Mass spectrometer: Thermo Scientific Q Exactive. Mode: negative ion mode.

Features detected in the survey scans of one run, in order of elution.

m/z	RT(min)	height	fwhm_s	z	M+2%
434.864	15.57	6.5e4	6	-	-
205.035	15.57	6.0e4	10	-	-
161.914	15.57	3.3e4	8	-	-
532.841	15.57	3.1e4	6	-	-
238.910	15.57	3.0e4	9	-	-
98.956	15.57	2.9e4	17	-	-
124.052	15.58	2.7e5	11	-	-
158.939	15.58	1.7e5	24	-	-
292.923	15.58	1.4e5	5	-	-
412.882	15.58	9.9e4	5	-	-
274.872	15.58	9.2e4	5	-	-
100.004	15.58	7.5e4	5	-	-
254.959	15.58	5.9e4	7	-	-
156.997	15.58	5.7e4	9	-	-
178.884	15.58	4.6e4	5	-	-
510.859	15.58	3.0e4	5	-	-
145.098	15.59	1.1e5	11	-	-
125.055	15.59	6.3e4	4	-	-
199.134	15.59	5.3e4	26	-	-
131.083	15.59	4.5e4	15	-	-
255.197	15.59	3.3e4	4	-	-
334.880	15.59	2.9e4	8	-	-
254.913	15.60	3.2e5	9	-	-
159.965	15.60	2.1e5	23	-	-
236.903	15.60	6.5e4	9	-	-
314.880	15.60	5.8e4	8	-	-
80.963	15.60	4.8e4	10	-	-
242.080	15.60	4.8e4	9	-	-
158.925	15.60	4.3e4	7	-	-
168.043	15.60	3.4e4	7	-	-
356.862	15.60	3.1e4	16	-	-
116.035	15.62	3.1e5	2	-	-
92.034	15.62	2.6e5	2	-	-
94.030	15.62	2.4e5	3	-	-
131.071	15.62	2.2e5	22	-	-
139.020	15.62	2.0e5	2	-	-
82.041	15.62	1.9e5	17	-	-
130.051	15.62	1.9e5	2	-	-
95.025	15.62	1.9e5	17	-	-
118.030	15.62	1.7e5	2	-	-
125.036	15.62	1.6e5	2	-	-
118.051	15.62	1.5e5	2	-	-
391.021	15.62	1.4e5	2	-	-
137.036	15.62	1.4e5	12	-	-
136.040	15.62	1.4e5	12	-	-
144.045	15.62	1.3e5	2	-	-
151.061	15.62	1.2e5	2	-	-
120.988	15.62	1.2e5	4	-	-
124.040	15.62	1.2e5	15	-	-
191.113	15.62	1.2e5	3	-	-
105.017	15.62	1.2e5	2	-	-
150.056	15.62	1.1e5	15	-	-
153.017	15.62	1.1e5	3	-	-
158.082	15.62	1.1e5	4	-	-
118.041	15.62	1.1e5	13	-	-
271.228	15.62	1.0e5	2	-	-
148.063	15.62	1.0e5	2	-	-
110.025	15.62	1.0e5	2	-	-
109.030	15.62	9.9e4	2	-	-
151.051	15.62	9.8e4	15	-	-
137.061	15.62	8.9e4	2	-	-
132.057	15.62	8.6e4	2	-	-
121.074	15.62	8.5e4	4	-	-
138.067	15.62	8.5e4	2	-	-
122.025	15.62	7.8e4	28	-	-
346.260	15.62	7.6e4	4	-	-
172.098	15.62	7.5e4	6	-	-
156.024	15.62	7.4e4	2	-	-
110.036	15.62	7.3e4	22	-	-
150.067	15.62	6.8e4	2	-	-
155.083	15.62	6.7e4	2	-	-
166.062	15.62	6.6e4	2	-	-
137.072	15.62	6.4e4	2	-	-
221.067	15.62	6.1e4	18	-	-
105.019	15.62	6.1e4	4	-	-
78.937	15.62	6.1e4	19	-	-
185.072	15.62	6.1e4	3	-	-
127.015	15.62	6.1e4	4	-	-
326.111	15.62	5.9e4	3	-	-
153.067	15.62	5.8e4	3	-	-
72.993	15.62	5.8e4	9	-	-
196.073	15.62	5.6e4	8	-	-
128.072	15.62	5.3e4	6	-	-
107.036	15.62	5.0e4	3	-	-
152.047	15.62	4.9e4	16	-	-
140.977	15.62	4.8e4	13	-	-
104.035	15.62	4.5e4	5	-	-
147.068	15.62	4.5e4	4	-	-
83.001	15.62	4.5e4	6	-	-
127.070	15.62	4.5e4	2	-	-
92.025	15.62	4.4e4	22	-	-
141.030	15.62	4.3e4	4	-	-
473.218	15.62	3.9e4	4	-	-
132.946	15.62	3.9e4	8	-	-
154.051	15.62	3.8e4	18	-	-
83.044	15.62	3.8e4	2	-	-
138.056	15.62	3.5e4	15	-	-
299.259	15.62	3.4e4	7	-	-
112.999	15.62	3.4e4	8	-	-
125.072	15.62	3.2e4	13	-	-
